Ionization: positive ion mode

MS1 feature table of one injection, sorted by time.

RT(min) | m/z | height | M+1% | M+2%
3.49 | 583.167 | 4.5e1 | - | -
3.50 | 613.163 | 2.2e1 | - | -
3.53 | 530.020 | 2.6e1 | - | -
3.53 | 530.511 | 1.5e1 | - | -
3.54 | 594.808 | 5.3e1 | - | -
3.54 | 370.216 | 3.4e1 | - | -
3.55 | 263.142 | 2.6e1 | - | -
3.55 | 667.337 | 2.2e1 | - | -
3.56 | 632.296 | 1.3e1 | - | -
3.57 | 556.273 | 1.2e1 | - | -
3.58 | 295.128 | 4.2e1 | - | -
3.58 | 130.970 | 3.3e1 | - | -
3.58 | 377.180 | 2.7e1 | - | -
3.58 | 406.184 | 1.6e1 | - | -
3.59 | 102.096 | 2.1e1 | - | -
3.60 | 1215.211 | 5.4e1 | - | -
3.60 | 609.117 | 2.4e1 | - | -
3.60 | 1217.222 | 2.1e1 | - | -
3.60 | 338.551 | 1.9e1 | - | -
3.60 | 614.160 | 1.6e1 | - | -
3.62 | 457.126 | 3.2e1 | - | -
3.63 | 382.246 | 2.3e1 | - | -
3.64 | 369.119 | 3.4e1 | - | -
3.64 | 155.000 | 2.3e1 | - | -
3.65 | 727.213 | 6.4e1 | - | -
3.65 | 565.160 | 2.3e1 | - | -
3.65 | 368.110 | 1.7e1 | - | -
3.66 | 449.105 | 6.4e1 | 30 | -
3.66 | 445.226 | 2.2e1 | - | -
3.66 | 201.010 | 1.1e1 | - | -
3.67 | 128.954 | 3.4e1 | - | -
3.67 | 460.286 | 1.2e1 | - | -
3.68 | 191.144 | 4.5e1 | - | -
3.68 | 409.204 | 1.6e1 | - | -
3.69 | 147.045 | 5.7e1 | - | -
3.69 | 102.091 | 2.0e1 | - | -
3.70 | 158.966 | 4.9e1 | - | -
3.70 | 328.225 | 1.3e1 | - | -
3.72 | 111.019 | 2.4e1 | - | -
3.73 | 130.966 | 2.5e1 | - | -
